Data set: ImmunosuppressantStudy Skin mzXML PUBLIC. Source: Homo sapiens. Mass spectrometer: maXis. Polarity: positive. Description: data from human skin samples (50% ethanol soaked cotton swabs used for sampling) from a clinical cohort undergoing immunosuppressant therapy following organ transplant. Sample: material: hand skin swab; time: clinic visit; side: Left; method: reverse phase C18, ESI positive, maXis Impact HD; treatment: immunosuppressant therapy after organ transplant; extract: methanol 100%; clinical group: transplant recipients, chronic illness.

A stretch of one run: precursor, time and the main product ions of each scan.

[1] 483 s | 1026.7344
{"peaks": [[1026.735, 100], [1023.784, 2], [173.155, 2], [1022.790, 2], [231.196, 2], [117.089, 2], [115.112, 2], [174.156, 1], [118.096, 1], [232.195, 1], [1024.783, 1], [233.168, 1], [461.317, 1], [223.146, 1], [1023.699, 1], [679.427, 1], [215.069, 1], [397.216, 1], [531.340, 1]]}

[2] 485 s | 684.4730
{"peaks": [[133.088, 100], [177.112, 69], [227.128, 65], [413.218, 54], [89.062, 40], [481.349, 36], [123.081, 33], [414.214, 28], [189.113, 27], [333.188, 26], [483.364, 25], [681.448, 25], [221.136, 25], [166.091, 23], [377.215, 23], [421.235, 23], [283.178, 23], [134.090, 21], [682.483, 20], [243.126, 20], [171.105, 19], [378.220, 19]]}

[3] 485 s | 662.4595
{"peaks": [[133.087, 100], [177.113, 75], [89.060, 36], [333.188, 34], [377.215, 27], [283.175, 25], [221.139, 25], [613.340, 18], [421.242, 18], [265.167, 17], [184.074, 16], [199.096, 15], [178.117, 15], [239.147, 14], [144.078, 14], [660.454, 14], [657.367, 13], [227.127, 13], [463.242, 13], [659.461, 13], [313.268, 12], [331.176, 12]]}

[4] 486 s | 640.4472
{"peaks": [[133.087, 100], [177.113, 84], [89.061, 60], [333.191, 31], [131.074, 28], [377.215, 27], [175.097, 26], [117.093, 23], [221.137, 23], [283.174, 21], [134.090, 20], [421.241, 19], [166.090, 19], [507.304, 15], [455.344, 15], [280.151, 14], [144.079, 13], [613.341, 12], [199.094, 12], [146.091, 12], [499.362, 12], [87.046, 10]]}

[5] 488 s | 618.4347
{"peaks": [[540.006, 100], [477.988, 49], [133.087, 44], [177.111, 41], [558.016, 30], [475.994, 26], [377.213, 24], [415.980, 24], [89.062, 21], [351.959, 19], [413.975, 16], [331.954, 16], [283.178, 13], [455.990, 12], [421.238, 12], [487.320, 12], [221.135, 11], [134.091, 11], [393.974, 11], [333.191, 11], [347.217, 11], [463.254, 11]]}

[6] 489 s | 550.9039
{"peaks": [[173.154, 100], [117.092, 58], [115.113, 35], [429.282, 32], [371.239, 30], [233.175, 26], [231.196, 25], [549.379, 22], [369.258, 22], [311.218, 21], [445.311, 20], [175.133, 19], [387.272, 18], [505.331, 17], [133.087, 15], [487.324, 14], [503.354, 14], [543.388, 13], [389.252, 13], [427.301, 13]]}

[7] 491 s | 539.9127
{"peaks": [[173.154, 100], [117.092, 85], [115.114, 42], [429.283, 35], [369.262, 33], [175.133, 31], [311.220, 30], [233.173, 19], [445.310, 19], [231.198, 18], [371.241, 17], [503.355, 15], [291.220, 14], [174.155, 13], [89.062, 12], [427.301, 12], [118.094, 12], [485.343, 12], [487.324, 11], [157.130, 11], [387.271, 11], [115.079, 10]]}

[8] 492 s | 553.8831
{"peaks": [[553.882, 100], [173.154, 5], [311.218, 3], [115.112, 3], [447.292, 3], [505.338, 3], [551.386, 2], [117.093, 2], [174.157, 2], [371.242, 2], [369.261, 2], [429.284, 1], [485.343, 1], [370.266, 1], [543.389, 1], [427.304, 1], [231.196, 1], [389.249, 1], [445.317, 1]]}

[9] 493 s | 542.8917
{"peaks": [[117.091, 100], [173.153, 98], [115.113, 55], [311.219, 40], [227.129, 36], [371.241, 34], [445.315, 32], [487.317, 30], [175.133, 28], [503.351, 28], [429.284, 28], [233.175, 27], [369.263, 26], [372.240, 25], [427.301, 22], [174.157, 20], [331.209, 16], [387.270, 16], [485.345, 16], [231.198, 14], [118.096, 14], [291.216, 14]]}

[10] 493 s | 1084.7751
{"peaks": [[1084.776, 100], [1080.824, 3], [173.154, 3], [231.193, 2], [115.111, 2], [1081.822, 1], [174.156, 1], [116.116, 1]]}

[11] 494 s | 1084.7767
{"peaks": [[1084.775, 100], [173.152, 5], [115.113, 4], [1080.823, 3], [174.158, 2], [589.402, 2], [1081.817, 2], [117.092, 2], [231.198, 1], [232.197, 1], [1083.163, 1], [233.180, 1], [293.178, 1], [663.468, 1], [116.113, 1], [637.464, 1], [423.367, 1], [651.403, 1], [83.072, 1], [1081.758, 1], [486.340, 1], [487.333, 1]]}

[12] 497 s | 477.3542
{"peaks": [[477.356, 100], [105.072, 5], [249.077, 5], [133.096, 4], [363.210, 4], [365.200, 4], [94.077, 4], [97.058, 4], [251.063, 4], [475.342, 4], [96.052, 3], [135.122, 3], [208.988, 3], [123.115, 3], [305.119, 3], [361.204, 3], [306.134, 2]]}

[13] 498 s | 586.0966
{"peaks": [[582.903, 100], [583.406, 73], [583.909, 22], [582.406, 13], [333.168, 12], [584.410, 6], [149.094, 5], [293.174, 5], [263.160, 4], [167.105, 4], [171.134, 4], [115.111, 3], [173.153, 3], [584.338, 3], [99.083, 3], [377.307, 3], [183.101, 3], [111.084, 3], [247.093, 2], [429.280, 2], [247.172, 2], [259.125, 2]]}

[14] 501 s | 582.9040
{"peaks": [[582.904, 100], [173.154, 4], [369.263, 2], [429.282, 2], [115.113, 2], [371.240, 2], [311.218, 2], [485.342, 2], [117.092, 2], [231.196, 1], [293.173, 1], [563.376, 1], [387.270, 1]]}

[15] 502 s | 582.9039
{"peaks": [[582.904, 100], [173.154, 3], [371.240, 2], [311.220, 2], [115.113, 2], [369.261, 1], [563.378, 1], [429.283, 1], [117.092, 1], [487.323, 1], [387.272, 1], [231.195, 1], [505.333, 1], [427.301, 1], [564.377, 1]]}

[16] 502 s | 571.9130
{"peaks": [[173.154, 100], [117.092, 58], [115.113, 48], [371.240, 30], [369.260, 29], [231.197, 26], [311.218, 25], [485.345, 25], [429.281, 23], [387.272, 21], [233.174, 21], [445.311, 21], [427.303, 20], [175.134, 19], [503.357, 17], [313.199, 13], [329.233, 12], [255.156, 12], [118.095, 11], [487.324, 11], [372.245, 11], [370.263, 10]]}

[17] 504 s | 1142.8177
{"peaks": [[1142.819, 100], [173.154, 6], [1138.871, 4], [1139.867, 3], [231.194, 3], [115.112, 2], [174.157, 2], [117.092, 1], [233.177, 1], [633.438, 1], [1137.860, 1], [175.134, 1], [157.121, 1], [232.199, 1]]}

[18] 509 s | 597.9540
{"peaks": [[173.154, 100], [117.092, 65], [115.113, 44], [233.174, 29], [175.132, 26], [371.239, 25], [369.261, 21], [429.280, 20], [311.219, 18], [227.201, 17], [231.195, 17], [174.159, 16], [595.409, 16], [445.309, 15], [423.356, 15], [485.346, 14], [543.388, 10], [487.322, 10], [289.238, 9], [118.096, 9], [427.306, 9], [232.197, 8]]}

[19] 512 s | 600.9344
{"peaks": [[173.154, 100], [117.092, 50], [115.113, 42], [429.281, 31], [371.240, 31], [233.175, 26], [369.261, 25], [427.301, 18], [174.156, 17], [231.197, 17], [445.314, 17], [311.221, 15], [175.134, 14], [387.271, 13], [543.385, 12], [485.343, 12], [487.322, 11], [503.353, 10], [115.077, 9], [345.203, 9], [370.263, 9], [430.287, 8]]}

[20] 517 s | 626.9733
{"peaks": [[117.092, 100], [173.154, 87], [175.134, 30], [543.390, 26], [233.176, 24], [115.112, 24], [231.193, 21], [369.266, 20], [317.221, 19], [291.159, 19], [345.203, 17], [371.242, 17], [157.122, 17], [115.077, 16], [429.282, 16], [427.299, 16], [625.443, 16], [623.033, 15], [331.228, 14], [197.079, 14], [139.080, 14], [387.268, 13]]}

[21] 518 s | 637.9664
{"peaks": [[173.154, 100], [117.092, 40], [115.113, 39], [231.196, 35], [429.282, 23], [371.239, 22], [233.174, 21], [175.133, 18], [369.261, 14], [387.272, 11], [311.219, 10], [174.158, 10], [487.325, 10], [503.355, 9], [427.302, 9], [621.416, 9], [445.312, 9], [485.344, 9], [563.377, 9], [347.279, 8], [291.217, 8], [447.295, 7]]}

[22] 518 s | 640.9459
{"peaks": [[640.946, 100], [173.154, 5], [115.113, 4], [231.196, 2], [429.282, 2], [371.241, 2], [117.092, 2], [311.218, 1], [369.261, 1], [427.300, 1], [174.157, 1], [543.386, 1], [503.354, 1], [621.417, 1], [445.315, 1], [387.273, 1], [370.266, 1], [487.324, 1], [505.336, 1]]}

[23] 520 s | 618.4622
{"peaks": [[540.005, 100], [477.988, 82], [333.166, 62], [558.018, 57], [335.180, 48], [455.993, 35], [117.092, 30], [393.969, 29], [615.422, 28], [274.926, 22], [475.996, 21], [288.996, 20], [353.961, 19], [361.199, 19], [334.169, 18], [269.949, 17], [457.984, 17], [175.130, 16], [616.485, 16], [191.091, 16], [560.519, 16], [351.964, 15]]}

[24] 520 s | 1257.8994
{"peaks": [[1257.899, 100], [173.154, 12], [1253.946, 6], [115.113, 5], [1254.946, 4], [231.194, 4], [117.093, 3], [1252.944, 3], [174.158, 3], [1255.948, 2], [232.198, 2], [175.133, 2], [116.115, 1], [233.175, 1], [289.234, 1], [157.121, 1], [291.216, 1], [175.159, 1], [347.277, 1], [234.178, 1], [1255.841, 1], [283.266, 1]]}

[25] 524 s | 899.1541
{"peaks": [[173.155, 100], [231.196, 42], [117.092, 34], [115.111, 32], [175.133, 20], [233.177, 18], [214.151, 17], [897.640, 15], [897.618, 15], [429.282, 12], [174.157, 12], [899.152, 12], [505.385, 12], [371.243, 12], [485.345, 10], [232.198, 10], [291.214, 10], [185.144, 10], [430.278, 10], [407.300, 9], [369.266, 9], [313.194, 9]]}

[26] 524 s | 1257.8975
{"peaks": [[1257.900, 100], [173.155, 16], [115.112, 10], [231.198, 8], [1254.935, 8], [174.156, 8], [1253.953, 7], [233.177, 6], [117.088, 5], [1252.940, 4], [162.908, 3], [1255.753, 3], [175.134, 3], [1251.158, 3], [1255.936, 3], [887.327, 3], [425.246, 2], [213.164, 2], [283.263, 2], [323.188, 2], [329.189, 2], [495.345, 2]]}

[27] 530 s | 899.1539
{"peaks": [[173.154, 100], [115.112, 41], [231.196, 36], [117.092, 18], [233.176, 17], [289.238, 16], [175.133, 15], [243.175, 11], [185.137, 11], [291.214, 11], [371.242, 11], [214.155, 11], [174.158, 11], [487.323, 9], [347.279, 9], [899.152, 9], [301.215, 8], [429.288, 7], [387.274, 7], [232.199, 7], [897.653, 6], [311.219, 6]]}

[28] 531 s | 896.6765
{"peaks": [[173.154, 100], [117.093, 42], [231.196, 33], [115.113, 25], [233.175, 23], [175.133, 21], [289.237, 14], [311.218, 13], [232.199, 13], [249.207, 13], [291.216, 12], [185.134, 11], [369.262, 11], [429.280, 10], [283.264, 9], [405.319, 9], [371.243, 9], [174.157, 8], [430.284, 7], [234.176, 7], [896.672, 6], [407.300, 6]]}

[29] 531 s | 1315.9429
{"peaks": [[1315.939, 100], [173.153, 17], [1312.998, 7], [231.198, 7], [1311.984, 6], [174.158, 4], [117.091, 3], [1310.992, 3], [233.175, 3], [1313.997, 3], [973.643, 2], [191.165, 2], [291.219, 2], [147.090, 2], [175.133, 2], [1312.689, 2], [115.114, 2], [507.223, 1], [247.194, 1], [175.157, 1], [289.235, 1], [160.149, 1]]}

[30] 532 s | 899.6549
{"peaks": [[173.154, 100], [115.113, 46], [231.196, 36], [117.091, 34], [174.157, 24], [233.177, 23], [175.133, 16], [214.155, 13], [897.681, 13], [487.331, 11], [445.311, 11], [232.199, 11], [371.241, 10], [243.176, 9], [272.199, 9], [289.241, 8], [234.177, 8], [429.279, 8], [897.640, 7], [503.348, 7], [311.221, 7], [291.216, 7]]}

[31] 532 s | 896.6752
{"peaks": [[173.154, 100], [115.113, 45], [117.092, 37], [231.196, 36], [233.175, 30], [175.133, 21], [174.157, 19], [289.232, 13], [371.239, 12], [429.284, 11], [234.177, 10], [115.077, 10], [347.279, 10], [445.317, 10], [214.155, 9], [481.366, 8], [101.098, 8], [894.636, 8], [369.257, 8], [503.351, 7], [291.220, 7], [311.218, 7]]}

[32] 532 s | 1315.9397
{"peaks": [[1315.943, 100], [173.155, 11], [175.139, 8], [177.150, 7], [1313.001, 6], [1310.977, 6], [231.194, 5], [117.095, 5], [1311.975, 5], [118.094, 5], [331.244, 4], [175.160, 4], [233.177, 4], [406.336, 4], [1152.258, 4]]}

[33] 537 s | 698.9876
{"peaks": [[698.988, 100], [173.155, 6], [115.113, 3], [231.196, 2], [371.240, 2], [117.092, 2], [429.282, 1], [369.261, 1], [311.218, 1], [427.302, 1], [445.315, 1], [214.155, 1], [174.158, 1], [485.342, 1], [185.134, 1], [487.325, 1], [679.459, 1], [387.272, 1], [255.157, 1], [621.415, 1], [601.431, 1]]}

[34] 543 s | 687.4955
{"peaks": [[173.155, 100], [117.093, 64], [115.113, 55], [401.230, 46], [233.176, 44], [685.503, 38], [231.195, 29], [687.504, 29], [619.434, 24], [371.241, 24], [543.385, 21], [361.237, 21], [175.134, 19], [402.231, 18], [503.359, 17], [403.241, 17], [311.217, 16], [601.428, 16], [387.269, 16], [429.271, 15], [685.444, 14], [430.265, 13]]}

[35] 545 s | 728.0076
{"peaks": [[728.009, 100], [173.154, 10], [231.196, 4], [115.113, 3], [371.239, 3], [429.283, 3], [117.092, 3], [174.159, 2], [214.157, 2], [369.260, 2], [289.235, 2], [185.134, 2], [485.344, 1], [427.302, 1], [311.220, 1], [679.462, 1], [725.588, 1], [255.158, 1], [387.268, 1], [503.355, 1], [543.384, 1], [561.402, 1]]}

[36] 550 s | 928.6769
{"peaks": [[173.155, 100], [175.132, 42], [117.091, 37], [115.113, 33], [233.175, 33], [231.197, 31], [291.218, 23], [928.673, 22], [313.198, 19], [447.293, 15], [621.414, 14], [174.158, 13], [505.334, 12], [389.254, 12], [232.199, 12], [371.241, 11], [795.545, 10], [911.633, 10], [563.379, 9], [679.462, 9], [191.102, 9], [925.666, 9]]}

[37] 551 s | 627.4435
{"peaks": [[447.296, 100], [563.377, 77], [117.092, 73], [621.414, 64], [211.095, 52], [233.173, 51], [173.155, 50], [389.249, 49], [231.194, 43], [624.472, 43], [625.476, 42], [505.334, 42], [369.260, 40], [371.240, 40], [438.284, 37], [390.257, 34], [545.370, 34], [487.322, 29], [525.348, 29], [496.843, 29], [343.187, 27], [235.183, 27]]}

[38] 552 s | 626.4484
{"peaks": [[447.294, 100], [117.093, 88], [505.336, 62], [173.153, 61], [623.032, 60], [621.421, 57], [313.198, 49], [371.238, 46], [233.175, 40], [175.135, 37], [174.159, 36], [149.095, 35], [563.382, 35], [331.207, 34], [389.254, 33], [195.102, 33], [622.429, 33], [624.033, 32], [311.218, 31], [429.280, 31], [379.254, 30], [211.094, 29]]}

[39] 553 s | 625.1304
{"peaks": [[622.029, 100], [623.033, 45], [173.154, 35], [563.377, 23], [175.135, 22], [621.420, 21], [389.247, 20], [211.094, 20], [447.291, 20], [505.336, 19], [540.008, 18], [311.221, 15], [477.989, 15], [233.176, 15], [429.282, 15], [475.987, 15], [117.091, 14], [622.421, 13], [331.209, 11], [231.195, 10], [623.517, 10], [291.213, 10]]}

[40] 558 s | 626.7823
{"peaks": [[173.155, 100], [371.241, 61], [447.296, 48], [175.134, 44], [621.415, 42], [233.081, 41], [411.370, 40], [255.158, 36], [429.282, 36], [505.338, 34], [311.221, 33], [117.093, 31], [233.111, 29], [151.113, 28], [115.113, 26], [347.278, 26], [561.395, 26], [341.222, 26], [231.198, 25], [317.170, 25], [503.322, 25]]}

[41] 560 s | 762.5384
{"peaks": [[759.034, 100], [117.093, 99], [429.280, 76], [737.497, 71], [679.457, 69], [389.250, 68], [758.534, 63], [621.412, 62], [505.335, 61], [759.543, 56], [447.295, 50], [233.173, 50], [438.290, 49], [467.305, 49], [283.265, 47], [525.355, 47], [496.330, 44], [563.376, 44], [554.373, 41], [380.244, 40], [87.045, 39], [759.584, 39]]}

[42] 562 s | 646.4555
{"peaks": [[227.202, 100], [117.092, 96], [563.374, 85], [255.233, 81], [361.234, 80], [447.293, 77], [363.211, 67], [621.420, 65], [505.337, 65], [255.156, 64], [331.209, 56], [175.133, 51], [506.336, 51], [429.287, 50], [389.249, 49], [362.236, 49], [438.283, 47], [622.414, 39], [503.325, 37], [525.843, 34], [496.321, 34], [313.201, 33]]}

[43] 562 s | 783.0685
{"peaks": [[173.154, 100], [115.113, 46], [231.196, 40], [756.530, 36], [445.314, 30], [117.090, 26], [214.155, 25], [369.265, 23], [233.175, 21], [429.276, 20], [234.179, 18], [757.031, 18], [255.156, 17], [377.229, 17], [283.258, 17], [379.208, 16], [487.329, 16], [453.329, 15], [461.281, 15], [175.131, 14], [174.157, 14], [499.383, 14]]}

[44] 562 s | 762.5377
{"peaks": [[737.500, 100], [389.249, 97], [283.263, 91], [467.307, 85], [117.092, 82], [679.461, 68], [447.297, 66], [505.339, 64], [563.375, 64], [621.418, 62], [409.265, 60], [759.575, 57], [291.221, 55], [760.556, 50], [115.075, 46], [331.204, 46], [186.126, 46], [233.175, 46], [758.528, 44], [173.155, 44], [175.133, 42], [438.286, 41]]}

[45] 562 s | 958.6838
{"peaks": [[117.092, 100], [737.502, 90], [679.458, 69], [175.132, 66], [795.547, 60], [670.458, 54], [621.413, 52], [911.627, 51], [958.679, 46], [233.173, 44], [505.333, 43], [563.376, 41], [389.250, 41], [313.195, 35], [853.582, 34], [583.890, 34], [115.078, 33], [331.210, 33], [99.081, 32], [564.390, 32], [157.123, 31], [447.296, 29]]}

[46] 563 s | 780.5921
{"peaks": [[173.154, 100], [117.091, 51], [233.173, 49], [115.112, 47], [231.196, 43], [777.581, 39], [174.156, 33], [175.135, 32], [778.590, 24], [387.269, 22], [445.313, 20], [283.262, 19], [361.210, 18], [289.242, 17], [369.261, 17], [370.264, 15], [405.320, 14], [167.106, 14], [463.365, 13], [371.238, 13], [295.228, 13], [203.126, 12]]}

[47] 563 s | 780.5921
{"peaks": [[173.154, 100], [231.195, 35], [115.113, 33], [117.091, 32], [233.173, 19], [175.133, 18], [429.281, 12], [777.582, 11], [311.220, 11], [371.241, 10], [445.317, 10], [778.581, 10], [115.078, 9], [677.484, 9], [485.337, 9], [174.155, 8], [307.190, 8], [214.155, 8], [369.262, 8], [289.239, 8], [232.200, 7], [443.271, 7]]}

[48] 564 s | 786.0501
{"peaks": [[786.049, 100], [173.155, 19], [429.282, 11], [115.112, 10], [231.195, 8], [311.217, 5], [369.261, 5], [214.157, 5], [174.159, 4], [445.325, 4], [371.241, 4], [501.283, 4], [427.303, 4], [289.233, 3], [185.136, 3], [117.091, 3], [543.386, 3], [659.469, 3], [157.124, 3], [233.176, 2], [485.343, 2], [487.320, 2]]}

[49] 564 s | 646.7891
{"peaks": [[389.252, 100], [563.378, 88], [447.292, 83], [505.333, 73], [621.417, 67], [448.288, 61], [117.092, 60], [331.211, 51], [506.340, 49], [115.075, 49], [233.173, 42], [564.376, 42], [467.311, 42], [380.245, 39], [255.228, 35], [409.259, 35], [644.488, 34], [583.397, 34], [622.416, 32], [347.212, 31], [623.422, 30], [643.452, 30]]}

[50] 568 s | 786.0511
{"peaks": [[786.052, 100], [173.154, 8], [115.113, 4], [231.196, 3], [214.155, 3], [429.282, 2], [371.240, 2], [185.135, 2], [117.092, 2], [369.261, 1], [174.157, 1], [311.219, 1], [289.238, 1], [487.324, 1], [243.176, 1], [387.270, 1], [255.157, 1], [427.301, 1], [233.175, 1], [543.386, 1], [485.346, 1], [232.199, 1]]}

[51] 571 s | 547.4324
{"peaks": [[263.162, 100], [547.431, 18], [264.166, 15], [217.119, 3], [265.165, 3], [159.116, 3], [298.349, 2]]}

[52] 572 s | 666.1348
{"peaks": [[663.552, 100], [505.332, 77], [447.293, 73], [175.133, 44], [664.555, 41], [117.091, 36], [380.245, 36], [621.418, 34], [563.375, 30], [115.076, 28], [195.106, 26], [429.285, 23], [342.221, 22], [389.252, 21], [409.262, 21], [574.879, 19], [331.211, 19], [663.464, 19], [385.232, 19], [118.126, 18], [438.288, 18], [311.292, 17]]}

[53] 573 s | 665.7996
{"peaks": [[663.552, 100], [621.417, 57], [505.334, 49], [447.292, 49], [389.250, 42], [233.175, 41], [563.377, 38], [467.307, 35], [313.202, 26], [331.209, 26], [663.498, 23], [429.288, 21], [506.333, 20], [496.328, 19], [385.237, 19], [283.260, 17], [117.093, 17], [409.268, 17], [545.359, 17], [175.133, 16], [456.306, 16], [622.419, 16]]}

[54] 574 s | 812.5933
{"peaks": [[173.154, 100], [231.195, 82], [115.113, 48], [117.092, 46], [255.232, 43], [283.261, 40], [174.157, 31], [233.174, 31], [175.133, 29], [371.239, 23], [487.330, 22], [115.073, 21], [157.122, 20], [159.138, 16], [311.221, 16], [810.659, 16], [809.585, 16], [369.259, 15], [387.268, 15], [243.176, 15], [485.336, 15], [429.283, 15]]}

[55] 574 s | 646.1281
{"peaks": [[361.233, 100], [173.153, 29], [643.485, 27], [362.235, 22], [305.168, 18], [231.196, 17], [317.173, 16], [359.217, 15], [117.094, 13], [644.490, 13], [487.324, 12], [505.332, 12], [545.374, 11], [291.228, 10], [360.211, 10], [185.133, 9], [316.296, 9], [389.248, 9], [429.275, 9], [431.292, 9]]}

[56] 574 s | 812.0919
{"peaks": [[173.155, 100], [117.092, 26], [115.113, 25], [231.195, 23], [233.176, 14], [371.239, 14], [283.264, 12], [175.133, 11], [174.156, 11], [369.260, 10], [289.236, 9], [659.464, 8], [387.276, 8], [255.234, 8], [347.278, 8], [291.219, 7], [427.301, 7], [214.153, 7], [185.136, 7], [227.202, 6], [601.428, 6], [157.124, 6]]}

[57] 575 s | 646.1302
{"peaks": [[317.168, 100], [173.153, 72], [117.093, 48], [429.282, 43], [233.172, 42], [371.242, 36], [643.492, 35], [644.497, 33], [347.220, 31], [333.207, 31], [447.296, 29], [563.378, 29], [369.263, 28], [379.253, 27], [621.415, 26], [503.364, 25], [125.096, 24], [255.158, 24], [496.841, 24], [545.355, 24], [307.127, 23], [289.235, 23]]}

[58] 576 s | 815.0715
{"peaks": [[815.072, 100], [173.154, 15], [115.113, 6], [231.196, 6], [185.134, 4], [429.283, 3], [117.092, 3], [311.220, 3], [243.176, 3], [214.156, 3], [369.263, 3], [371.240, 3], [487.326, 2], [174.157, 2], [445.312, 2], [427.304, 2], [387.272, 2], [233.177, 2], [289.238, 2], [255.157, 1], [485.342, 1], [795.546, 1]]}

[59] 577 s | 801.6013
{"peaks": [[173.153, 100], [231.196, 57], [115.113, 47], [117.093, 43], [799.589, 28], [175.133, 26], [233.171, 26], [174.156, 20], [487.323, 18], [387.269, 16], [255.159, 16], [371.236, 14], [429.281, 14], [157.124, 12], [798.866, 12], [445.314, 12], [311.215, 10], [232.198, 10], [118.095, 10], [617.406, 10], [176.136, 9], [389.939, 9]]}

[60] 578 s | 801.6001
{"peaks": [[173.154, 100], [231.195, 49], [117.092, 43], [115.113, 36], [233.174, 30], [175.131, 24], [369.262, 21], [487.293, 19], [485.343, 17], [232.202, 16], [371.241, 16], [174.157, 15], [291.214, 14], [387.267, 14], [289.239, 11], [445.309, 11], [429.278, 11], [799.570, 11], [487.322, 11], [798.577, 11], [227.126, 10], [308.241, 10]]}

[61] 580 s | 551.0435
{"peaks": [[551.042, 100], [173.157, 22], [298.348, 14], [371.243, 14], [488.323, 14], [158.057, 14], [429.286, 14], [523.342, 12], [115.117, 12], [505.330, 12], [294.144, 11], [174.155, 11], [299.357, 10], [312.230, 10], [198.114, 10]]}

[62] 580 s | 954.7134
{"peaks": [[173.154, 100], [117.091, 55], [175.133, 54], [233.175, 53], [231.196, 38], [115.113, 33], [601.519, 23], [115.074, 19], [679.455, 18], [371.244, 17], [563.377, 17], [602.518, 16], [505.334, 16], [954.709, 15], [467.308, 15], [737.498, 15], [447.291, 15], [583.388, 13], [670.965, 13], [291.214, 13], [911.622, 12], [157.122, 12]]}

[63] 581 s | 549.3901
{"peaks": [[117.091, 100], [123.044, 69], [313.197, 66], [173.156, 65], [115.077, 64], [299.369, 58], [372.250, 52], [525.350, 52], [369.254, 48], [447.291, 47], [408.270, 43], [298.345, 42], [547.350, 42], [429.279, 41]]}
